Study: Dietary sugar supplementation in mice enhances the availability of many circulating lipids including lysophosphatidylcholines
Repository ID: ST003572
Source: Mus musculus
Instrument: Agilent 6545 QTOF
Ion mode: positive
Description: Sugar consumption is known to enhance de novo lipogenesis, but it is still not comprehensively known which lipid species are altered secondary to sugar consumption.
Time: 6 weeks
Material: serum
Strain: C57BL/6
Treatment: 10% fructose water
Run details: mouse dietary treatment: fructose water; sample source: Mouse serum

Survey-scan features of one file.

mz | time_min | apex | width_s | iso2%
369.4 | 17.14 | 1.3e3 | 13 | -
1032.5 | 17.14 | 1.1e3 | 7 | -
704.5 | 17.14 | 4.6e2 | 21 | -
992.6 | 17.14 | 4.5e2 | 9 | -
892.7 | 17.15 | 1.5e3 | 6 | 29
1668.2 | 17.15 | 9.9e2 | 4 | -
1690.2 | 17.15 | 4.6e2 | 4 | -
820.6 | 17.16 | 1.1e3 | 7 | -
861.6 | 17.17 | 1.2e3 | 7 | -
605.6 | 17.17 | 3.7e2 | 5 | -
941.6 | 17.18 | 1.8e3 | 11 | -
914.5 | 17.18 | 9.8e2 | 9 | -
926.6 | 17.18 | 4.7e2 | 10 | -
943.6 | 17.18 | 3.4e2 | 9 | -
821.6 | 17.19 | 5.9e2 | 10 | -
824.5 | 17.20 | 3.9e2 | 5 | -
862.6 | 17.20 | 3.8e2 | 7 | -
746.5 | 17.22 | 1.9e3 | 6 | -
744.6 | 17.23 | 9.0e2 | 6 | -
501.4 | 17.23 | 2.8e2 | 5 | -
882.6 | 17.24 | 3.9e2 | 8 | -
595.5 | 17.24 | 3.4e2 | 7 | -
656.5 | 17.24 | 3.0e2 | 4 | -
547.4 | 17.24 | 8.6e2 | 5 | -
220.9 | 17.24 | 4.2e2 | 9 | -
569.4 | 17.24 | 3.6e2 | 4 | -
694.5 | 17.25 | 9.4e2 | 5 | -
708.5 | 17.26 | 6.8e2 | 5 | -
634.5 | 17.26 | 6.8e2 | 6 | -
528.4 | 17.26 | 3.7e2 | 2 | -
744.6 | 17.27 | 1.3e3 | 2 | -
767.6 | 17.28 | 3.5e2 | 3 | -
665.6 | 17.29 | 8.3e2 | 7 | -
650.6 | 17.29 | 7.0e2 | 6 | -
583.5 | 17.29 | 5.0e2 | 7 | -
745.6 | 17.29 | 6.4e2 | 13 | -
1002.5 | 17.29 | 4.5e2 | 7 | -
751.5 | 17.30 | 9.9e2 | 10 | -
772.5 | 17.30 | 9.2e2 | 9 | -
820.1 | 17.30 | 5.4e2 | 9 | -
919.5 | 17.30 | 4.3e2 | 9 | -
660.5 | 17.30 | 4.2e2 | 8 | -
580.5 | 17.31 | 4.3e2 | 6 | -
617.5 | 17.31 | 4.2e2 | 4 | -
582.5 | 17.32 | 1.2e3 | 5 | -
283.3 | 17.32 | 6.9e2 | 10 | -
819.6 | 17.32 | 6.5e2 | 7 | -
804.6 | 17.32 | 5.1e2 | 2 | -
672.4 | 17.32 | 3.5e2 | 3 | -
790.6 | 17.32 | 2.9e2 | 3 | -
440.4 | 17.32 | 2.8e2 | 4 | -
980.5 | 17.33 | 9.3e2 | 8 | -
842.5 | 17.33 | 7.9e2 | 8 | -
935.5 | 17.33 | 3.3e2 | 4 | -
840.5 | 17.34 | 1.6e3 | 9 | -
818.6 | 17.34 | 8.2e2 | 8 | -
918.5 | 17.34 | 8.0e2 | 13 | -
893.0 | 17.34 | 3.5e2 | 5 | -
866.5 | 17.34 | 3.5e2 | 8 | -
805.6 | 17.34 | 3.2e2 | 8 | -
766.6 | 17.34 | 3.2e2 | 6 | -
958.5 | 17.35 | 1.5e3 | 9 | -
798.6 | 17.35 | 9.7e2 | 10 | -
1261.8 | 17.35 | 4.2e2 | 3 | -
817.1 | 17.35 | 4.0e2 | 4 | -
1191.8 | 17.35 | 3.4e2 | 4 | -
1200.4 | 17.35 | 3.3e2 | 5 | -
986.5 | 17.35 | 3.0e2 | 3 | -
772.1 | 17.36 | 1.8e3 | 6 | -
1199.9 | 17.36 | 3.5e2 | 5 | -
779.6 | 17.36 | 3.4e2 | 3 | -
843.5 | 17.36 | 3.4e2 | 5 | -
801.5 | 17.36 | 3.4e2 | 4 | -
868.5 | 17.37 | 1.5e3 | 9 | -
184.1 | 17.37 | 1.0e3 | 13 | -
804.6 | 17.37 | 6.7e2 | 5 | -
1196.4 | 17.37 | 5.9e2 | 3 | -
1205.3 | 17.37 | 4.7e2 | 4 | -
881.5 | 17.37 | 4.6e2 | 6 | -
844.5 | 17.37 | 4.4e2 | 7 | -
1151.4 | 17.37 | 3.9e2 | 4 | -
882.0 | 17.37 | 3.8e2 | 5 | -
1205.8 | 17.37 | 3.2e2 | 5 | -
1272.8 | 17.37 | 3.1e2 | 4 | -
1542.6 | 17.38 | 5.8e2 | 4 | -
1151.9 | 17.38 | 5.3e2 | 4 | -
1196.9 | 17.38 | 4.9e2 | 6 | -
528.4 | 17.38 | 3.8e2 | 8 | -
1192.3 | 17.38 | 3.4e2 | 4 | -
864.5 | 17.38 | 2.9e2 | 2 | -
757.6 | 17.38 | 3.1e2 | 5 | -
726.5 | 17.39 | 6.9e2 | 14 | -
848.5 | 17.39 | 6.9e2 | 2 | -
701.5 | 17.39 | 4.2e2 | 5 | -
722.5 | 17.39 | 3.9e2 | 9 | -
788.6 | 17.40 | 1.1e3 | 2 | -
673.5 | 17.40 | 7.9e2 | 7 | -
687.6 | 17.40 | 4.9e2 | 5 | -
1567.7 | 17.40 | 3.4e2 | 3 | -
700.5 | 17.42 | 7.4e2 | 5 | -
1568.2 | 17.42 | 4.8e2 | 3 | -
796.1 | 17.42 | 3.2e2 | 3 | -
1230.4 | 17.42 | 2.9e2 | 4 | -
1187.9 | 17.43 | 1.7e3 | 4 | -
890.5 | 17.43 | 6.2e2 | 8 | -
797.6 | 17.43 | 5.9e2 | 7 | -
815.5 | 17.43 | 5.3e2 | 6 | -
1592.2 | 17.43 | 1.3e3 | 5 | -
1187.4 | 17.43 | 1.0e3 | 5 | -
902.6 | 17.43 | 3.8e2 | 8 | -
797.1 | 17.44 | 9.5e2 | 6 | -
1200.9 | 17.44 | 3.9e2 | 3 | -
1212.9 | 17.45 | 1.5e3 | 5 | -
917.6 | 17.45 | 1.3e3 | 7 | -
814.5 | 17.45 | 1.1e3 | 6 | -
796.6 | 17.45 | 1.0e3 | 6 | -
1212.4 | 17.45 | 1.0e3 | 5 | -
1642.2 | 17.45 | 7.9e2 | 5 | -
1618.2 | 17.45 | 5.3e2 | 4 | -
752.6 | 17.45 | 5.2e2 | 19 | -
834.1 | 17.45 | 4.8e2 | 6 | -
283.3 | 17.45 | 4.8e2 | 3 | -
1030.5 | 17.45 | 3.3e2 | 6 | -
1617.7 | 17.45 | 3.2e2 | 2 | -
876.6 | 17.45 | 3.0e2 | 6 | -
1546.2 | 17.45 | 2.8e2 | 6 | -
821.6 | 17.46 | 1.1e3 | 7 | -
530.4 | 17.46 | 8.9e2 | 5 | -
1237.4 | 17.46 | 8.0e2 | 4 | -
1009.6 | 17.46 | 4.4e2 | 7 | -
1201.4 | 17.46 | 3.2e2 | 4 | -
1237.9 | 17.47 | 8.9e2 | 5 | -
550.6 | 17.48 | 1.2e3 | 9 | -
1213.4 | 17.48 | 1.2e3 | 5 | -
1225.4 | 17.48 | 3.1e2 | 4 | -
901.6 | 17.48 | 1.2e3 | 11 | -
849.6 | 17.48 | 1.2e3 | 7 | -
822.1 | 17.48 | 9.5e2 | 6 | -
1008.5 | 17.48 | 7.2e2 | 8 | -
1225.9 | 17.48 | 3.8e2 | 4 | -
804.6 | 17.48 | 3.0e2 | 2 | -
586.5 | 17.49 | 4.8e2 | 5 | -
1574.0 | 17.49 | 4.7e2 | 2 | -
660.5 | 17.49 | 4.2e2 | 8 | -
836.7 | 17.49 | 3.8e2 | 3 | -
1574.5 | 17.49 | 3.0e2 | 2 | -
1168.7 | 17.50 | 5.0e2 | 8 | -
1169.2 | 17.50 | 4.8e2 | 6 | -
868.7 | 17.51 | 1.4e3 | 6 | -
854.6 | 17.51 | 1.1e3 | 6 | -
1597.2 | 17.51 | 6.1e2 | 5 | -
1180.2 | 17.52 | 6.3e2 | 8 | -
673.6 | 17.52 | 5.1e2 | 5 | -
413.4 | 17.52 | 3.8e2 | 4 | -
159.0 | 17.52 | 3.6e2 | 10 | -
1179.7 | 17.53 | 6.0e2 | 8 | -
742.0 | 17.53 | 5.0e2 | 6 | -
780.6 | 17.53 | 3.7e2 | 4 | -
742.5 | 17.53 | 5.6e2 | 5 | -
572.4 | 17.53 | 4.4e2 | 79 | -
484.4 | 17.53 | 3.8e2 | 16 | -
870.7 | 17.53 | 3.4e2 | 3 | -
775.4 | 17.54 | 5.2e2 | 7 | -
848.6 | 17.55 | 1.4e3 | 6 | -
283.3 | 17.55 | 5.4e2 | 6 | -
1167.2 | 17.56 | 3.0e2 | 4 | -
774.9 | 17.57 | 7.5e2 | 5 | -
1167.7 | 17.57 | 4.8e2 | 4 | -
848.6 | 17.57 | 4.5e2 | 6 | -
1155.7 | 17.57 | 4.0e2 | 8 | -
858.6 | 17.58 | 9.1e2 | 10 | -
761.9 | 17.58 | 4.6e2 | 5 | -
492.4 | 17.59 | 9.3e2 | 5 | -
594.5 | 17.59 | 5.8e2 | 4 | -
520.4 | 17.59 | 3.0e2 | 2 | -
772.5 | 17.60 | 3.6e2 | 7 | -
821.1 | 17.61 | 1.1e3 | 8 | -
1155.2 | 17.61 | 4.3e2 | 2 | -
1144.2 | 17.62 | 3.0e2 | 3 | -
844.7 | 17.63 | 7.7e2 | 12 | -
718.5 | 17.63 | 5.2e2 | 7 | -
936.6 | 17.63 | 3.8e2 | 9 | -
1213.4 | 17.63 | 3.5e2 | 6 | -
369.4 | 17.63 | 3.0e2 | 7 | -
796.1 | 17.63 | 5.0e2 | 10 | -
831.6 | 17.63 | 3.9e2 | 6 | -
1618.2 | 17.64 | 3.4e2 | 4 | -
820.6 | 17.65 | 1.1e3 | 7 | -
1213.9 | 17.65 | 6.4e2 | 6 | -
795.6 | 17.65 | 6.3e2 | 11 | -
1536.2 | 17.65 | 5.7e2 | 5 | -
660.5 | 17.65 | 3.5e2 | 6 | -
919.6 | 17.65 | 2.8e2 | 3 | -
1203.4 | 17.66 | 3.8e2 | 3 | -
710.6 | 17.67 | 5.1e2 | 6 | -
1619.2 | 17.67 | 4.2e2 | 5 | -
1188.9 | 17.67 | 3.8e2 | 5 | -
1243.9 | 17.67 | 3.4e2 | 4 | -
729.6 | 17.68 | 1.5e3 | 7 | -
797.6 | 17.68 | 1.4e3 | 7 | -
